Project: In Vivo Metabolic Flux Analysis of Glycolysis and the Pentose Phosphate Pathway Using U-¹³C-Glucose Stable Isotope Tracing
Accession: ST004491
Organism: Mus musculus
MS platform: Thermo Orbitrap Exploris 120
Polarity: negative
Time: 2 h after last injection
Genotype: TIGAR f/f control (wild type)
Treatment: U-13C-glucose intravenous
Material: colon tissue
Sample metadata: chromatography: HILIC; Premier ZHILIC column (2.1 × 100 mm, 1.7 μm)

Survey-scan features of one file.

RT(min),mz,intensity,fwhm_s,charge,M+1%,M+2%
3.55,235.797,4.8e5,2,-,-,-
3.55,258.762,4.5e5,1,-,-,-
3.55,298.702,4.0e5,1,-,-,-
3.55,146.046,3.6e5,2,-,-,-
3.55,174.840,2.7e5,2,-,-,-
3.55,259.760,2.7e5,2,-,-,-
3.55,294.708,1.7e6,1,-,-,-
3.55,153.869,1.5e6,3,-,-,-
3.55,292.712,1.5e6,1,-,-,-
3.55,155.866,1.1e6,2,-,-,-
3.55,296.705,9.8e5,1,-,-,-
3.55,197.808,9.8e5,4,1,16,58
3.55,293.710,6.6e5,2,-,-,-
3.55,290.716,6.5e5,1,-,-,-
3.55,234.820,6.4e5,1,-,-,-
3.55,295.707,6.4e5,2,-,-,-
3.55,291.713,3.6e5,2,-,-,-
3.55,297.704,2.5e5,2,-,-,-
3.57,169.831,1.1e6,2,-,-,-
3.57,203.023,6.9e5,3,-,-,-
3.57,144.866,2.9e5,1,-,-,-
3.57,340.796,2.5e5,4,-,-,-
3.57,174.829,4.5e5,5,-,-,-
3.58,170.833,1.8e6,7,-,-,-
3.58,190.986,2.8e5,3,1,11,-
3.58,218.958,2.6e5,9,-,-,-
3.58,190.859,3.0e5,4,-,-,-
3.58,91.031,2.7e5,3,-,-,-
3.58,202.029,3.6e5,10,-,-,-
3.58,102.056,3.0e5,4,-,-,-
3.58,143.895,2.9e5,3,-,-,-
3.59,168.836,1.1e6,3,-,-,-
3.59,187.885,8.2e5,5,-,-,-
3.59,117.929,4.0e5,2,-,-,-
3.59,213.926,2.8e5,6,-,-,-
3.59,211.929,7.3e5,8,-,-,-
3.59,210.931,2.6e5,8,-,-,-
3.60,203.023,7.7e5,3,-,-,-
3.61,189.882,5.3e5,5,-,-,-
3.61,114.934,2.7e5,2,-,-,-
